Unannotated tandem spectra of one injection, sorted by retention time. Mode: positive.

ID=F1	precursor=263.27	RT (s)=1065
peak 132.138 / 100
peak 146.154 / 2
peak 205.086 / 2
peak 217.160 / 2
peak 245.154 / 5

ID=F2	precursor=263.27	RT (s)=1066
peak 132.140 / 100
peak 146.194 / 3
peak 205.111 / 2
peak 217.175 / 2
peak 245.158 / 18

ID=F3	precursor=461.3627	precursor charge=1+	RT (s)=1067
peak 99.062 / 44
peak 141.117 / 87
peak 149.069 / 17
peak 155.097 / 77
peak 255.185 / 11
peak 289.104 / 100
peak 303.130 / 98
peak 307.160 / 35
peak 321.319 / 27
peak 329.269 / 6
peak 373.282 / 5
peak 401.398 / 12
peak 403.397 / 11
peak 405.378 / 6
peak 425.313 / 7
peak 426.312 / 6
peak 443.397 / 68
peak 444.248 / 28

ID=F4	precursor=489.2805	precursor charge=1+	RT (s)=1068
peak 269.108 / 9
peak 273.190 / 7
peak 317.191 / 9
peak 327.238 / 8
peak 328.262 / 10
peak 357.339 / 8
peak 359.287 / 15
peak 401.212 / 19
peak 429.228 / 14
peak 431.261 / 28
peak 443.467 / 7
peak 445.292 / 16
peak 453.480 / 7
peak 454.234 / 10
peak 470.669 / 26
peak 471.409 / 100
peak 472.311 / 41
peak 480.751 / 76

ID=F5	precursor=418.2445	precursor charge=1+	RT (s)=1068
peak 85.050 / 17
peak 127.103 / 37
peak 149.073 / 15
peak 275.254 / 70
peak 289.167 / 12
peak 293.147 / 21
peak 342.224 / 6
peak 345.196 / 7
peak 359.168 / 20
peak 361.266 / 13
peak 363.248 / 25
peak 373.257 / 11
peak 375.268 / 9
peak 377.275 / 9
peak 383.295 / 11
peak 384.259 / 11
peak 401.347 / 100
peak 402.263 / 41

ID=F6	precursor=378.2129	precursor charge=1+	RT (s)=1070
peak 99.035 / 67
peak 101.108 / 21
peak 111.082 / 27
peak 113.141 / 31
peak 115.031 / 49
peak 123.003 / 37
peak 141.155 / 31
peak 157.068 / 37
peak 231.092 / 25
peak 248.217 / 36
peak 311.311 / 13
peak 318.293 / 25
peak 320.280 / 12
peak 343.236 / 28
peak 359.668 / 22
peak 360.283 / 100
peak 361.136 / 70
peak 369.753 / 18

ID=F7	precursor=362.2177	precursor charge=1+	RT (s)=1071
peak 99.040 / 23
peak 101.113 / 11
peak 109.100 / 10
peak 111.084 / 11
peak 113.110 / 18
peak 115.049 / 7
peak 123.149 / 7
peak 141.080 / 8
peak 157.122 / 10
peak 181.082 / 8
peak 230.254 / 5
peak 243.250 / 8
peak 271.042 / 6
peak 302.209 / 14
peak 327.122 / 19
peak 344.255 / 34
peak 345.240 / 100
peak 347.104 / 6

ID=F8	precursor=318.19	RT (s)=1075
peak 95.090 / 6
peak 97.081 / 15
peak 99.025 / 23
peak 101.111 / 8
peak 109.088 / 6
peak 115.130 / 7
peak 123.110 / 5
peak 125.046 / 6
peak 127.030 / 6
peak 155.080 / 4
peak 157.045 / 40
peak 165.125 / 5
peak 169.124 / 10
peak 203.128 / 5
peak 243.083 / 10
peak 283.134 / 11
peak 300.343 / 22
peak 301.152 / 100

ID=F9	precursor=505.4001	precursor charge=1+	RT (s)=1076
peak 332.266 / 7
peak 333.218 / 8
peak 375.250 / 17
peak 391.235 / 8
peak 405.239 / 10
peak 417.365 / 15
peak 429.352 / 9
peak 443.441 / 8
peak 445.381 / 24
peak 447.266 / 16
peak 459.383 / 11
peak 461.225 / 11
peak 469.127 / 13
peak 470.397 / 9
peak 486.460 / 8
peak 487.369 / 100
peak 488.370 / 43
peak 496.724 / 37

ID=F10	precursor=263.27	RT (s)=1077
peak 132.138 / 100
peak 245.116 / 2
peak 245.153 / 4
peak 245.189 / 2
peak 245.226 / 3

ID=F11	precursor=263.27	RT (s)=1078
peak 132.093 / 100
peak 146.144 / 3
peak 205.148 / 2
peak 245.164 / 18

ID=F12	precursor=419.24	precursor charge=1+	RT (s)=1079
peak 127.059 / 51
peak 149.152 / 16
peak 271.312 / 6
peak 275.082 / 65
peak 289.205 / 6
peak 293.223 / 19
peak 318.999 / 8
peak 331.395 / 9
peak 357.354 / 6
peak 359.252 / 16
peak 361.307 / 8
peak 363.268 / 25
peak 373.190 / 11
peak 375.231 / 8
peak 383.296 / 16
peak 400.704 / 16
peak 401.326 / 100
peak 402.297 / 25

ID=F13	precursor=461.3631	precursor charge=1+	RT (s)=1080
peak 85.088 / 28
peak 99.087 / 43
peak 141.121 / 79
peak 149.086 / 8
peak 155.140 / 57
peak 288.354 / 8
peak 289.177 / 100
peak 303.173 / 90
peak 307.164 / 39
peak 321.315 / 25
peak 373.165 / 8
peak 401.307 / 20
peak 403.184 / 11
peak 415.341 / 7
peak 425.270 / 6
peak 442.731 / 8
peak 443.380 / 59
peak 444.293 / 31

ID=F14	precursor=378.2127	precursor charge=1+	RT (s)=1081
peak 95.129 / 14
peak 97.133 / 30
peak 99.135 / 35
peak 109.126 / 10
peak 113.112 / 23
peak 115.112 / 36
peak 141.132 / 24
peak 142.151 / 10
peak 155.173 / 8
peak 157.101 / 40
peak 171.120 / 12
peak 248.130 / 32
peak 274.255 / 8
peak 290.270 / 13
peak 318.282 / 12
peak 343.334 / 16
peak 360.341 / 86
peak 361.217 / 100

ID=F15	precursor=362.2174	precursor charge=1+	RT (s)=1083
peak 97.094 / 18
peak 99.111 / 17
peak 111.047 / 6
peak 113.022 / 16
peak 123.050 / 9
peak 141.092 / 6
peak 157.041 / 19
peak 178.200 / 4
peak 215.160 / 6
peak 232.139 / 8
peak 260.215 / 5
peak 302.129 / 9
peak 304.208 / 5
peak 327.253 / 8
peak 334.301 / 7
peak 343.287 / 5
peak 344.343 / 34
peak 345.159 / 100

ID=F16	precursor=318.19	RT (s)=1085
peak 95.115 / 5
peak 97.085 / 13
peak 99.065 / 21
peak 101.054 / 7
peak 109.131 / 8
peak 110.956 / 6
peak 113.013 / 9
peak 115.019 / 6
peak 123.042 / 5
peak 125.040 / 5
peak 127.077 / 7
peak 157.032 / 35
peak 169.054 / 10
peak 183.186 / 5
peak 243.083 / 6
peak 283.191 / 11
peak 300.357 / 19
peak 301.161 / 100

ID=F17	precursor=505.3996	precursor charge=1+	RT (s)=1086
peak 263.221 / 5
peak 321.187 / 6
peak 349.296 / 5
peak 375.115 / 7
peak 385.138 / 5
peak 391.267 / 6
peak 417.254 / 11
peak 431.074 / 6
peak 433.358 / 5
peak 443.511 / 11
peak 445.321 / 19
peak 447.165 / 13
peak 459.313 / 5
peak 469.328 / 12
peak 470.311 / 10
peak 487.312 / 100
peak 488.243 / 24
peak 496.913 / 9

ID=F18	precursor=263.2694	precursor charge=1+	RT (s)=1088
peak 132.138 / 100
peak 137.096 / 2
peak 217.160 / 2
peak 245.153 / 3
peak 245.226 / 2

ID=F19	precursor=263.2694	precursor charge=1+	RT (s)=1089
peak 132.136 / 100
peak 146.173 / 3
peak 217.176 / 2
peak 245.189 / 15

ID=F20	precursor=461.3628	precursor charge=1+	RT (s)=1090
peak 85.085 / 38
peak 141.099 / 88
peak 148.988 / 10
peak 155.137 / 70
peak 255.166 / 9
peak 289.213 / 100
peak 303.179 / 93
peak 307.178 / 42
peak 321.283 / 35
peak 329.307 / 7
peak 387.325 / 13
peak 401.352 / 9
peak 403.399 / 7
peak 405.384 / 9
peak 425.396 / 7
peak 426.324 / 10
peak 443.362 / 74
peak 444.310 / 32

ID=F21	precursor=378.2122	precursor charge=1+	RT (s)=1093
peak 95.118 / 11
peak 99.079 / 36
peak 101.046 / 14
peak 111.135 / 27
peak 113.049 / 23
peak 115.083 / 34
peak 123.062 / 19
peak 137.084 / 14
peak 141.081 / 14
peak 155.125 / 12
peak 157.088 / 23
peak 231.174 / 14
peak 248.224 / 28
peak 318.237 / 13
peak 319.233 / 12
peak 343.190 / 30
peak 360.182 / 100
peak 361.173 / 77

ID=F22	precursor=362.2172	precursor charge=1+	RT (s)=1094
peak 95.057 / 6
peak 97.126 / 16
peak 99.077 / 19
peak 101.026 / 13
peak 111.069 / 6
peak 113.059 / 9
peak 115.107 / 8
peak 123.122 / 9
peak 132.151 / 6
peak 141.084 / 6
peak 157.073 / 12
peak 232.235 / 8
peak 243.162 / 10
peak 302.343 / 7
peak 317.257 / 7
peak 327.176 / 14
peak 344.311 / 49
peak 345.156 / 100

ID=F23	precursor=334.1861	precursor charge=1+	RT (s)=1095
peak 101.094 / 31
peak 109.139 / 25
peak 115.102 / 13
peak 123.093 / 14
peak 141.170 / 15
peak 149.126 / 23
peak 151.113 / 10
peak 155.194 / 14
peak 157.159 / 18
peak 167.147 / 11
peak 171.182 / 29
peak 187.113 / 11
peak 204.217 / 11
peak 215.250 / 21
peak 257.015 / 10
peak 274.244 / 20
peak 316.284 / 78
peak 317.240 / 100

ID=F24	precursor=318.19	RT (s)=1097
peak 97.103 / 14
peak 99.074 / 23
peak 109.088 / 7
peak 111.123 / 4
peak 113.041 / 9
peak 115.051 / 7
peak 123.120 / 3
peak 125.041 / 4
peak 127.060 / 4
peak 143.091 / 4
peak 157.081 / 32
peak 165.096 / 3
peak 169.131 / 8
peak 183.204 / 4
peak 243.147 / 7
peak 283.113 / 10
peak 300.288 / 16
peak 301.200 / 100

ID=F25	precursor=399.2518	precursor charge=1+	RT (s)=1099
peak 98.984 / 8
peak 101.096 / 14
peak 111.044 / 3
peak 123.042 / 5
peak 125.000 / 6
peak 137.058 / 3
peak 143.011 / 19
peak 181.084 / 3
peak 183.063 / 3
peak 195.099 / 3
peak 199.073 / 100
peak 209.078 / 3
peak 213.055 / 7
peak 243.099 / 4
peak 267.121 / 7
peak 296.295 / 3
peak 299.162 / 20
peak 381.315 / 7

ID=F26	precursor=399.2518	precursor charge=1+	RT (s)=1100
peak 199.040 / 15
peak 299.129 / 100
peak 381.260 / 8

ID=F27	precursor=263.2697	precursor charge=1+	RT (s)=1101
peak 132.138 / 100
peak 137.096 / 2
peak 146.154 / 2
peak 203.107 / 2
peak 245.153 / 3
peak 245.227 / 3

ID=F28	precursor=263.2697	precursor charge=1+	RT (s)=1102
peak 132.107 / 100
peak 217.201 / 2
peak 245.180 / 16

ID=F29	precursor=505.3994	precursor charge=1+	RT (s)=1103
peak 211.107 / 7
peak 318.827 / 7
peak 389.354 / 6
peak 391.304 / 7
peak 405.326 / 12
peak 417.311 / 12
peak 429.389 / 6
peak 443.424 / 7
peak 445.259 / 24
peak 447.220 / 24
peak 459.413 / 8
peak 461.211 / 12
peak 469.354 / 12
peak 470.357 / 10
peak 487.314 / 100
peak 488.222 / 41
peak 496.762 / 12
peak 497.448 / 7

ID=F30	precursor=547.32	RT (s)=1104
peak 341.200 / 6
peak 357.137 / 5
peak 361.153 / 10
peak 379.122 / 10
peak 385.153 / 6
peak 417.327 / 21
peak 447.294 / 8
peak 459.250 / 14
peak 487.410 / 18
peak 489.212 / 21
peak 501.270 / 6
peak 503.224 / 10
peak 511.505 / 6
peak 512.297 / 9
peak 528.451 / 13
peak 529.396 / 100
peak 530.329 / 56
peak 538.932 / 7

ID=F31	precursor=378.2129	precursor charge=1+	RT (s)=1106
peak 95.124 / 17
peak 97.066 / 40
peak 99.047 / 52
peak 101.034 / 41
peak 111.076 / 26
peak 113.103 / 42
peak 115.053 / 34
peak 123.069 / 46
peak 141.158 / 21
peak 157.093 / 39
peak 231.123 / 22
peak 248.063 / 22
peak 290.195 / 12
peak 318.311 / 19
peak 342.345 / 16
peak 343.262 / 15
peak 360.128 / 100
peak 361.116 / 67

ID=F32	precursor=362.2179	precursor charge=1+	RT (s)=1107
peak 99.133 / 20
peak 111.129 / 10
peak 113.018 / 18
peak 123.156 / 13
peak 132.174 / 5
peak 141.131 / 6
peak 157.182 / 15
peak 215.165 / 7
peak 232.240 / 6
peak 251.211 / 4
peak 285.136 / 4
peak 302.240 / 11
peak 316.236 / 5
peak 320.262 / 4
peak 326.291 / 6
peak 327.228 / 19
peak 345.277 / 100
peak 347.253 / 5

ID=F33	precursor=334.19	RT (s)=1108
peak 97.031 / 27
peak 99.133 / 20
peak 101.076 / 19
peak 109.108 / 16
peak 115.145 / 15
peak 123.040 / 11
peak 131.122 / 12
peak 149.086 / 15
peak 157.138 / 16
peak 167.095 / 12
peak 169.180 / 18
peak 171.131 / 17
peak 204.176 / 13
peak 215.251 / 24
peak 292.229 / 14
peak 299.220 / 9
peak 316.263 / 73
peak 317.162 / 100

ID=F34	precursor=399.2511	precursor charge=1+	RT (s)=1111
peak 199.082 / 15
peak 255.189 / 2
peak 299.173 / 100
peak 381.329 / 7

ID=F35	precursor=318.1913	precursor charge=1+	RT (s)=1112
peak 97.081 / 13
peak 99.077 / 19
peak 101.092 / 7
peak 109.085 / 7
peak 111.085 / 5
peak 113.045 / 8
peak 115.079 / 5
peak 123.096 / 4
peak 125.151 / 5
peak 127.115 / 4
peak 141.097 / 4
peak 157.001 / 32
peak 169.044 / 10
peak 187.020 / 4
peak 243.065 / 9
peak 283.069 / 7
peak 300.303 / 16
peak 301.138 / 100

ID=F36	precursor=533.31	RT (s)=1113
peak 343.246 / 8
peak 347.282 / 12
peak 403.225 / 43
peak 417.204 / 7
peak 419.258 / 7
peak 445.391 / 15
peak 456.554 / 7
peak 457.316 / 9
peak 473.262 / 26
peak 475.363 / 25
peak 487.455 / 11
peak 489.316 / 9
peak 497.481 / 11
peak 498.327 / 10
peak 514.723 / 25
peak 515.414 / 100
peak 516.333 / 46
peak 524.890 / 86

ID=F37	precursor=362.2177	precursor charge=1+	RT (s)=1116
peak 99.056 / 24
peak 111.119 / 5
peak 115.114 / 9
peak 123.117 / 12
peak 133.140 / 5
peak 141.167 / 6
peak 157.069 / 19
peak 227.162 / 4
peak 232.260 / 7
peak 243.293 / 6
peak 260.325 / 4
peak 287.214 / 4
peak 299.259 / 4
peak 302.269 / 13
peak 317.325 / 7
peak 327.153 / 17
peak 344.409 / 55
peak 345.186 / 100

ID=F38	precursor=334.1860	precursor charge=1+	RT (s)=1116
peak 98.962 / 14
peak 101.105 / 27
peak 109.109 / 9
peak 111.135 / 15
peak 113.091 / 25
peak 115.143 / 14
peak 149.035 / 18
peak 155.161 / 11
peak 157.144 / 21
peak 169.066 / 18
peak 171.208 / 24
peak 177.157 / 9
peak 187.199 / 9
peak 215.251 / 17
peak 274.238 / 30
peak 299.226 / 19
peak 316.303 / 100
peak 317.135 / 75

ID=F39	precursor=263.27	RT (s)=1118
peak 123.081 / 2
peak 132.138 / 100
peak 245.154 / 3
peak 245.227 / 2

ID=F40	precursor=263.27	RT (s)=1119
peak 132.127 / 100
peak 245.181 / 16

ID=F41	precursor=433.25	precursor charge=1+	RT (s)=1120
peak 127.080 / 46
peak 141.186 / 58
peak 149.000 / 16
peak 275.190 / 57
peak 289.006 / 65
peak 293.108 / 22
peak 307.210 / 16
peak 313.216 / 13
peak 320.957 / 20
peak 322.970 / 9
peak 345.289 / 7
peak 373.138 / 20
peak 375.258 / 13
peak 389.412 / 9
peak 397.385 / 8
peak 398.267 / 14
peak 415.347 / 100
peak 416.220 / 77

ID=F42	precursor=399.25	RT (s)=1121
peak 199.041 / 15
peak 299.163 / 100
peak 381.226 / 8

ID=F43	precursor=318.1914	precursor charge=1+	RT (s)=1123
peak 95.104 / 5
peak 97.117 / 12
peak 99.046 / 17
peak 101.139 / 6
peak 109.054 / 6
peak 113.052 / 10
peak 115.055 / 6
peak 125.114 / 3
peak 127.136 / 5
peak 137.062 / 3
peak 157.043 / 38
peak 165.073 / 4
peak 169.087 / 10
peak 203.188 / 4
peak 243.190 / 6
peak 283.205 / 8
peak 300.291 / 20
peak 301.150 / 100

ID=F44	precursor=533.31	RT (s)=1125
peak 255.194 / 7
peak 403.246 / 23
peak 419.224 / 7
peak 445.478 / 21
peak 457.336 / 11
peak 471.532 / 8
peak 473.421 / 25
peak 475.247 / 25
peak 489.484 / 9
peak 491.383 / 7
peak 497.562 / 9
peak 498.420 / 9
peak 514.408 / 16
peak 515.420 / 100
peak 516.450 / 37
peak 522.027 / 9
peak 524.885 / 47
peak 527.458 / 9

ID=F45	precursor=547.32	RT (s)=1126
peak 309.264 / 7
peak 357.260 / 10
peak 361.271 / 10
peak 417.339 / 20
peak 447.212 / 8
peak 459.270 / 12
peak 473.334 / 7
peak 485.299 / 8
peak 487.301 / 18
peak 489.413 / 15
peak 503.348 / 10
peak 511.355 / 16
peak 512.305 / 9
peak 528.439 / 15
peak 529.470 / 100
peak 530.341 / 48
peak 538.238 / 6
peak 538.913 / 6

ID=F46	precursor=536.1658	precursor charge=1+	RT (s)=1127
peak 147.066 / 13
peak 149.045 / 49
peak 167.056 / 6
peak 221.085 / 13
peak 223.064 / 11
peak 225.043 / 3
peak 239.095 / 4
peak 281.052 / 100
peak 299.062 / 73
peak 326.966 / 11
peak 341.019 / 15
peak 344.977 / 17
peak 355.071 / 3
peak 359.029 / 11
peak 415.037 / 53
peak 503.109 / 3

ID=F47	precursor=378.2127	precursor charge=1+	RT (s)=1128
peak 96.966 / 18
peak 99.112 / 38
peak 101.136 / 30
peak 111.087 / 26
peak 113.145 / 22
peak 115.119 / 28
peak 123.063 / 27
peak 125.037 / 11
peak 157.178 / 17
peak 195.076 / 11
peak 248.135 / 27
peak 318.108 / 18
peak 319.139 / 15
peak 320.321 / 11
peak 342.243 / 14
peak 343.320 / 20
peak 360.235 / 100
peak 361.245 / 69

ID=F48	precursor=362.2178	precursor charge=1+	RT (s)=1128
peak 97.127 / 12
peak 99.098 / 13
peak 101.128 / 8
peak 111.114 / 7
peak 113.011 / 12
peak 115.118 / 7
peak 123.099 / 6
peak 141.067 / 6
peak 157.106 / 12
peak 181.126 / 5
peak 215.028 / 5
peak 232.244 / 5
peak 260.192 / 4
peak 302.241 / 8
peak 327.259 / 6
peak 344.283 / 22
peak 345.181 / 73
peak 362.213 / 100

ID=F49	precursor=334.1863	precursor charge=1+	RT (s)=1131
peak 99.102 / 18
peak 101.084 / 21
peak 109.097 / 11
peak 113.137 / 24
peak 139.149 / 12
peak 149.136 / 16
peak 155.132 / 12
peak 157.125 / 25
peak 167.093 / 17
peak 169.116 / 32
peak 171.132 / 28
peak 215.205 / 32
peak 257.156 / 18
peak 271.065 / 15
peak 274.258 / 12
peak 288.161 / 11
peak 316.131 / 100
peak 317.182 / 95

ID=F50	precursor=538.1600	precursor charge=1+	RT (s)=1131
peak 281.039 / 7
peak 282.068 / 3
peak 283.034 / 8
peak 419.884 / 3
peak 478.875 / 4
peak 505.118 / 35
peak 519.491 / 2
peak 521.104 / 100

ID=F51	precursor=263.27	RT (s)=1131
peak 132.138 / 100
peak 245.117 / 2
peak 245.153 / 5

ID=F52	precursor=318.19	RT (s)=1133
peak 95.133 / 6
peak 97.072 / 15
peak 99.064 / 21
peak 101.087 / 8
peak 109.070 / 6
peak 115.077 / 6
peak 123.071 / 7
peak 125.169 / 4
peak 127.115 / 6
peak 141.134 / 4
peak 157.139 / 34
peak 165.118 / 4
peak 169.120 / 11
peak 183.223 / 6
peak 242.970 / 7
peak 272.969 / 4
peak 283.202 / 11
peak 301.183 / 100

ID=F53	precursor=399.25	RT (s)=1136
peak 199.072 / 15
peak 255.196 / 2
peak 299.196 / 100
peak 381.325 / 8

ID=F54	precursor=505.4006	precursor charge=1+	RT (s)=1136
peak 277.086 / 6
peak 283.210 / 6
peak 359.413 / 6
peak 375.219 / 10
peak 405.426 / 7
peak 417.328 / 14
peak 429.384 / 9
peak 431.203 / 6
peak 443.497 / 8
peak 445.377 / 22
peak 447.394 / 17
peak 459.359 / 11
peak 461.424 / 12
peak 469.485 / 15
peak 486.569 / 11
peak 487.382 / 100
peak 488.323 / 36
peak 496.832 / 14

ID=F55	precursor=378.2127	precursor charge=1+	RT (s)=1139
peak 95.107 / 14
peak 97.009 / 32
peak 99.055 / 50
peak 101.077 / 29
peak 109.050 / 15
peak 111.061 / 26
peak 113.142 / 26
peak 115.025 / 35
peak 123.107 / 20
peak 141.097 / 24
peak 157.109 / 24
peak 248.109 / 35
peak 315.275 / 15
peak 318.180 / 18
peak 342.145 / 21
peak 343.211 / 17
peak 360.290 / 100
peak 361.176 / 81

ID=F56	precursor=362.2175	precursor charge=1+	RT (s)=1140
peak 97.068 / 12
peak 99.052 / 19
peak 111.052 / 7
peak 113.132 / 11
peak 115.080 / 14
peak 123.085 / 9
peak 139.155 / 4
peak 141.030 / 4
peak 157.151 / 15
peak 215.238 / 5
peak 232.289 / 6
peak 243.125 / 6
peak 260.161 / 6
peak 302.112 / 9
peak 326.263 / 7
peak 327.197 / 11
peak 344.145 / 40
peak 345.208 / 100

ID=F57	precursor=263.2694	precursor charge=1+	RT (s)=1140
peak 123.080 / 2
peak 132.138 / 100
peak 245.117 / 2
peak 245.153 / 3
peak 245.228 / 2

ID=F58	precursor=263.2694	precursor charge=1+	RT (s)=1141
peak 132.134 / 100
peak 205.083 / 2
peak 245.199 / 18

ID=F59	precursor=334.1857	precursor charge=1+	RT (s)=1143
peak 111.034 / 12
peak 113.041 / 27
peak 115.156 / 20
peak 123.084 / 13
peak 141.092 / 9
peak 149.174 / 13
peak 155.034 / 10
peak 157.129 / 23
peak 167.156 / 15
peak 169.158 / 29
peak 171.097 / 31
peak 204.201 / 15
peak 215.117 / 17
peak 274.303 / 18
peak 298.272 / 11
peak 299.271 / 18
peak 316.288 / 95
peak 317.244 / 100

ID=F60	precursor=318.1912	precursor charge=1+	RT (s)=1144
peak 97.063 / 12
peak 99.053 / 19
peak 101.049 / 7
peak 109.048 / 6
peak 113.151 / 9
peak 115.134 / 8
peak 123.164 / 4
peak 125.130 / 4
peak 141.140 / 4
peak 143.113 / 5
peak 155.179 / 6
peak 157.100 / 31
peak 165.105 / 5
peak 169.157 / 7
peak 183.111 / 4
peak 243.200 / 4
peak 283.169 / 8
peak 301.150 / 100

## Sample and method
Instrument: LTQ Velos ETD
Method: LC-MS/MS lipidomics positive mode
Run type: blank
Dataset: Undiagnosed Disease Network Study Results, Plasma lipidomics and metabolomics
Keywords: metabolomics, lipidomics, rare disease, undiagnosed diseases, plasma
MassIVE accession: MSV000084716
